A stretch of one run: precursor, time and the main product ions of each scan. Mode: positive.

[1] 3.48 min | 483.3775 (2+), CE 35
# Product m/z, height [%]
173.464, 100
133.086, 91
173.455, 41
177.112, 36
340.210, 26
466.383, 19
284.179, 17
221.138, 17
547.333, 15
591.360, 12
418.533, 11
235.940, 9
341.344, 9
318.083, 9
199.125, 9
459.282, 9
240.107, 9
207.883, 9
185.012, 8
387.111, 8
286.813, 8
225.027, 8
303.035, 8
203.269, 8
175.827, 8
230.448, 8
102.068, 8
151.485, 7

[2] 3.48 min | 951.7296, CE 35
# Product m/z, height [%]
951.730, 100
133.086, 39
341.392, 36
339.654, 35
600.320, 33
394.000, 32
177.113, 30
391.000, 29
326.947, 28
199.169, 25
151.196, 24
112.020, 16

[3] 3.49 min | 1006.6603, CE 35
# Product m/z, height [%]
163.111, 100
857.128, 88
925.735, 87
653.259, 87
177.123, 69
185.939, 61
182.965, 59
143.032, 55
107.917, 41

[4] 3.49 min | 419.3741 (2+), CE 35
# Product m/z, height [%]
149.023, 100
173.457, 49
350.893, 34
173.466, 24
282.905, 22
638.117, 12
90.977, 11
390.835, 10
740.709, 10
830.464, 10
415.977, 10
593.387, 10
273.474, 9
283.019, 9
407.011, 9
242.018, 8
144.243, 8
256.971, 8
115.636, 7
133.086, 7
130.054, 7
125.949, 6
96.352, 6
120.628, 6
104.328, 6
97.599, 5
121.441, 5
110.056, 5

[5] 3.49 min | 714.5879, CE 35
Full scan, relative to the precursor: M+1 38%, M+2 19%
# Product m/z, height [%]
339.292, 100
493.393, 82
283.264, 73
533.424, 63
699.789, 56
229.144, 55
705.446, 51
133.087, 50
499.422, 44
89.060, 37
237.086, 33

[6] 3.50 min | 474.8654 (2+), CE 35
# Product m/z, height [%]
173.461, 100
278.863, 14
367.040, 14
749.643, 13
654.801, 12
925.843, 12
563.749, 12
251.136, 12
944.290, 12
397.045, 11
383.817, 11
199.733, 11
195.651, 10
153.128, 10
139.903, 9
161.155, 9
137.595, 9
189.441, 9
120.273, 9
127.311, 8
132.438, 8
118.946, 7
105.024, 7
98.955, 6

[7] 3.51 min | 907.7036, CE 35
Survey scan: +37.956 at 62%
# Product m/z, height [%]
907.696, 100
133.086, 72
414.907, 40
694.908, 38
846.007, 37
314.280, 35
357.363, 34
587.092, 33
471.306, 33
455.677, 33
571.860, 31
133.162, 28
126.137, 22
127.119, 22
93.095, 18

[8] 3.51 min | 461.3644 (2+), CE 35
# Product m/z, height [%]
133.086, 100
173.463, 72
177.112, 70
318.196, 29
415.255, 24
221.138, 19
503.305, 18
547.333, 18
479.868, 14
591.360, 14
498.166, 14
371.228, 13
358.223, 13
327.433, 12
353.217, 12
456.803, 12
239.149, 12
326.266, 11
205.592, 10
177.724, 10
117.091, 10
199.037, 10
135.799, 10
192.451, 9
109.966, 8
108.267, 8
106.369, 8
115.657, 7

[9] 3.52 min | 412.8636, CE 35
# Product m/z, height [%]
87.044, 100
394.406, 77
282.905, 71
284.135, 47
369.039, 47
343.972, 46
161.117, 46
304.341, 46
268.813, 45
251.207, 42
250.857, 40
251.096, 40
331.044, 38

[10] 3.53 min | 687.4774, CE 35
# Product m/z, height [%]
89.060, 100
133.086, 98
687.468, 53
494.392, 42
322.921, 41
601.768, 40
137.091, 39
87.044, 39
196.040, 37
547.096, 36

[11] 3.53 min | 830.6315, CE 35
# Product m/z, height [%]
528.978, 100
374.656, 99
211.913, 98
168.945, 86
99.923, 51
99.138, 51

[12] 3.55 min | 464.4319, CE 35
# Product m/z, height [%]
89.060, 100
71.086, 84
149.024, 83
85.101, 44
229.929, 37
414.782, 37
383.063, 37
142.020, 35
86.088, 32

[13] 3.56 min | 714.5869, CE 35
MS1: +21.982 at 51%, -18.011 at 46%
# Product m/z, height [%]
467.908, 100
521.398, 99
89.060, 98
161.118, 98
163.027, 97
316.208, 85
391.049, 83
396.096, 80
517.327, 78

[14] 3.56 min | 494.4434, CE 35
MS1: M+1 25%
# Product m/z, height [%]
89.060, 100
71.085, 78
477.416, 50
285.279, 48
283.263, 48
85.101, 47
133.086, 38
446.535, 35
291.238, 34
402.252, 30
481.106, 30
372.839, 29
218.011, 28
135.960, 27

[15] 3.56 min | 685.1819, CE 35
# Product m/z, height [%]
89.060, 100
133.086, 65
182.150, 51
620.401, 50
629.238, 49
619.458, 47
237.755, 46
464.472, 45
87.044, 43
200.943, 41
96.126, 40
114.079, 40

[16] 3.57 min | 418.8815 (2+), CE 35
# Product m/z, height [%]
173.462, 100
149.023, 57
350.893, 23
300.916, 18
282.904, 14
90.977, 13
220.935, 9
408.842, 7
358.868, 7
275.476, 6
701.577, 6
89.315, 4
114.793, 4
97.693, 3
103.909, 3
97.599, 3

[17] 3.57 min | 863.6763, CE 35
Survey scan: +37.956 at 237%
# Product m/z, height [%]
863.671, 100
133.086, 60
598.360, 57
388.162, 55
388.333, 51
430.505, 51
801.357, 51
164.070, 46
184.978, 46

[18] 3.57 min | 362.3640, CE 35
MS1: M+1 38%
# Product m/z, height [%]
164.921, 100
70.065, 71
294.879, 48
101.917, 45
139.014, 41
306.268, 39
194.810, 38

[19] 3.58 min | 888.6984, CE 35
# Product m/z, height [%]
888.696, 100
133.086, 19
177.112, 16
843.641, 12
554.927, 11
733.893, 10
455.130, 10
485.723, 9
370.057, 9
225.748, 9
221.138, 8
138.106, 7
121.087, 6
104.872, 5

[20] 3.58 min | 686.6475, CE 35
# Product m/z, height [%]
89.060, 100
133.086, 85
103.039, 42
493.388, 42
432.243, 40
348.089, 40
177.112, 37
267.737, 36
339.294, 36
149.880, 35
432.816, 35
659.998, 35
87.044, 34
101.062, 32
579.049, 32
96.932, 31
182.144, 29
175.192, 29

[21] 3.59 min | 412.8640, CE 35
# Product m/z, height [%]
352.358, 100
282.905, 83
164.056, 45
152.851, 42
346.975, 42

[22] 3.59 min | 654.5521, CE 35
# Product m/z, height [%]
89.060, 100
434.046, 71
174.951, 70
236.869, 68
157.072, 66
595.324, 65
84.896, 64
236.767, 62

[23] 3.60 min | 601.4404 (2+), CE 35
# Product m/z, height [%]
173.463, 100
133.086, 54
147.357, 53
147.367, 26
147.347, 25
177.112, 25
147.377, 23
671.938, 20
147.395, 17
147.338, 17
316.606, 17
585.452, 17
147.386, 16
401.671, 16
737.786, 16
516.116, 16
566.249, 15
192.087, 15
284.565, 14
178.884, 12
147.328, 12
175.984, 12
118.170, 10
111.386, 10
114.790, 10
119.755, 10
115.290, 9

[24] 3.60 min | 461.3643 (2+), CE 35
# Product m/z, height [%]
173.459, 100
133.086, 8
197.667, 6
247.349, 6
375.595, 6
319.003, 5
168.469, 5
305.333, 5
247.251, 5
168.784, 5
162.095, 5
168.643, 5
150.989, 4
145.848, 4
154.260, 4
114.963, 4
136.082, 4
129.320, 4
145.092, 4
136.158, 4
109.327, 4
119.998, 3
116.820, 3
117.502, 3
109.256, 3

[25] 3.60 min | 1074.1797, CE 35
# Product m/z, height [%]
962.243, 100
899.965, 99
812.366, 99
341.979, 86
242.855, 80
296.968, 80
106.900, 58
120.090, 58

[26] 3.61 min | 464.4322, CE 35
# Product m/z, height [%]
71.086, 100
89.060, 84
149.023, 72
133.086, 59
85.101, 44
195.122, 42
337.696, 34
144.913, 32
306.681, 32
354.984, 32
362.397, 31
154.824, 30
113.872, 30
208.150, 28

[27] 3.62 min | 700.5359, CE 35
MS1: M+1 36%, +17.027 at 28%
# Product m/z, height [%]
89.060, 100
133.087, 80
696.802, 34
683.533, 32
177.113, 31
105.055, 29
87.045, 27
140.824, 27
84.936, 25

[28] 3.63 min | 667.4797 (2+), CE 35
# Product m/z, height [%]
173.456, 100
133.086, 77
147.363, 75
173.466, 72
147.353, 44
147.372, 38
147.343, 36
669.419, 34
530.091, 28
147.381, 26
268.336, 26
289.794, 26
736.955, 25
134.089, 24
441.451, 24
294.167, 24
531.828, 24
312.731, 24
468.201, 23
196.092, 22
160.003, 21
147.323, 19
127.705, 19
138.176, 18
134.437, 17
133.203, 16
120.142, 15

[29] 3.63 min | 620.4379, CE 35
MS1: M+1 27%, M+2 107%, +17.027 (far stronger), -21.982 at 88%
# Product m/z, height [%]
620.443, 100
89.060, 40
277.216, 27
133.086, 22
603.412, 20
121.064, 20
528.583, 16
135.820, 15
280.144, 15
278.122, 14
122.976, 14
616.908, 13
188.099, 13
210.937, 12

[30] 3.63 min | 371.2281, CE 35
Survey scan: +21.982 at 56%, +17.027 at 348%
# Product m/z, height [%]
371.227, 100
101.060, 17
147.065, 16
129.055, 14
111.044, 13
192.932, 7
71.042, 7

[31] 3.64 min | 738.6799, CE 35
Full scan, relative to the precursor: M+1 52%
# Product m/z, height [%]
558.522, 100
339.143, 96
349.056, 89
296.334, 84
188.165, 79
354.185, 77
205.113, 71
105.097, 62
121.845, 55
99.045, 51
103.939, 50
91.100, 47

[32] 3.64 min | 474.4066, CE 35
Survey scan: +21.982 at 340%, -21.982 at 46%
# Product m/z, height [%]
70.065, 100
362.307, 36
334.311, 33
429.348, 8
223.984, 7
419.004, 6
216.048, 6
380.194, 6
323.396, 6
69.018, 6

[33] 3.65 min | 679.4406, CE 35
# Product m/z, height [%]
679.441, 100
475.237, 6
112.076, 6
105.123, 6
283.875, 6
525.799, 5
314.958, 5
286.808, 5
105.891, 5

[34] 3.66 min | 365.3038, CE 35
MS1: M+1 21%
# Product m/z, height [%]
365.304, 100
151.097, 7
182.108, 7
91.945, 6
89.060, 6
111.843, 6

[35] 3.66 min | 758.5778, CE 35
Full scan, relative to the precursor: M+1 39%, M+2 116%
# Product m/z, height [%]
612.701, 100
746.774, 94
327.882, 84
283.720, 81
410.712, 78
272.270, 78
477.120, 78
212.767, 67
173.973, 64
147.822, 62
115.993, 61
89.060, 49

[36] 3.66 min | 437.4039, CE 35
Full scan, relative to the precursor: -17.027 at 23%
# Product m/z, height [%]
89.060, 100
420.378, 70
195.123, 40
71.085, 40
259.054, 35
206.943, 33
375.116, 31
324.771, 29

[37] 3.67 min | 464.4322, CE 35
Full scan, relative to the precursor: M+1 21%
# Product m/z, height [%]
133.086, 100
149.023, 100
71.085, 80
89.060, 77
85.101, 46
419.373, 45
91.965, 42
74.096, 41
103.033, 36
108.041, 33

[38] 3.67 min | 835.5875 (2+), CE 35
# Product m/z, height [%]
837.570, 100
173.463, 17
147.360, 9
147.351, 5
147.371, 5
173.454, 5
147.341, 4
147.380, 4
1150.190, 3
420.082, 3

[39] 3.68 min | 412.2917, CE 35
# Product m/z, height [%]
87.044, 100
175.193, 51
76.994, 45
399.264, 44
64.982, 43
394.296, 43
133.834, 41
70.076, 40
68.941, 40
101.055, 39

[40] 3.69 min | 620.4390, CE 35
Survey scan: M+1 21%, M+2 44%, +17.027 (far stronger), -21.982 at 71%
# Product m/z, height [%]
620.442, 100
89.060, 22
133.086, 18
277.216, 16
603.411, 13
491.285, 10
121.065, 8
227.201, 7
396.798, 7
565.007, 7
184.980, 7
117.934, 6
155.914, 6
96.035, 6
215.129, 6
201.205, 6
103.097, 6

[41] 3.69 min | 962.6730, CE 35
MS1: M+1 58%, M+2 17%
# Product m/z, height [%]
133.086, 100
947.685, 55
425.171, 42
618.390, 40
318.236, 37
323.184, 37
188.812, 37
260.054, 37
335.070, 37
137.922, 35
289.127, 34
139.946, 29
119.989, 27
121.843, 24

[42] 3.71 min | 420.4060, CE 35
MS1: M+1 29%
# Product m/z, height [%]
71.086, 100
85.101, 98
149.023, 84
375.348, 32
417.404, 29
284.734, 27
270.735, 25

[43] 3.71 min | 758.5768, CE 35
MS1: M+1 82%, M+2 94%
# Product m/z, height [%]
283.263, 100
299.062, 50
291.311, 46
167.903, 38
97.860, 28
92.990, 27
90.074, 25
91.125, 23

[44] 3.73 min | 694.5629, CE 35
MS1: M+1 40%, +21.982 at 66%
# Product m/z, height [%]
333.818, 100
188.073, 96
227.152, 95
511.160, 89
96.085, 85
169.073, 81
401.344, 81

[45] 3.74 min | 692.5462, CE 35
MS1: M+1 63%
# Product m/z, height [%]
184.074, 100
367.883, 53
470.999, 52
396.111, 51
280.702, 50
130.158, 49
354.265, 49
162.798, 48
136.132, 42
239.974, 41
250.872, 41

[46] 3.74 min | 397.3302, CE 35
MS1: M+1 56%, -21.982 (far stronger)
# Product m/z, height [%]
397.330, 100
120.985, 4
393.318, 4
283.706, 4
214.119, 4
326.677, 3

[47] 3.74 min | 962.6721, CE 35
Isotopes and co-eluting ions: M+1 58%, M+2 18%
# Product m/z, height [%]
962.672, 100
527.301, 16
415.176, 14
471.239, 12
693.363, 8
637.306, 8
675.352, 6
619.290, 5
583.367, 5
749.424, 4
219.174, 4
464.072, 3
216.980, 3
131.950, 2
127.877, 2
115.067, 2
98.876, 2

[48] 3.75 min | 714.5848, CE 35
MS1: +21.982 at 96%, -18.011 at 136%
# Product m/z, height [%]
283.265, 100
558.828, 97
502.944, 97
529.509, 95
625.696, 92
487.093, 90
89.060, 87
493.957, 87
86.978, 85
181.787, 85
129.012, 83
456.786, 83
129.885, 83
89.940, 83

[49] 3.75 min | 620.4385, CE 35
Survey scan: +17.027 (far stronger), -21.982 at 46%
# Product m/z, height [%]
620.442, 100
89.060, 8
603.410, 8
133.086, 7
233.190, 5
147.081, 4
469.807, 3
277.217, 3
585.460, 3
566.502, 3
333.195, 3
327.207, 3
263.251, 3
131.018, 3

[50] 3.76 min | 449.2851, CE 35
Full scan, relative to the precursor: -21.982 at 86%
# Product m/z, height [%]
449.288, 100
381.298, 59
70.065, 36
90.977, 30
196.088, 11
399.166, 10
401.183, 10
71.897, 9
307.119, 9
381.272, 9

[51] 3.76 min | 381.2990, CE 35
# Product m/z, height [%]
381.299, 100
89.060, 26
195.123, 23
71.085, 22
196.126, 19
85.101, 14
330.847, 13
211.146, 11
196.978, 11
219.144, 11
134.089, 10
209.222, 10

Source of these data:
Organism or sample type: Homo sapiens
Acquired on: Obitrap ID-X Tribrid
Sample: clinical group: deceased body donor; material: tibial bone; method: reversed-phase C18, positive ESI, lipidomics; time: 2-10 days (fresh, pre-placement); decomposition stage: Fresh
Project: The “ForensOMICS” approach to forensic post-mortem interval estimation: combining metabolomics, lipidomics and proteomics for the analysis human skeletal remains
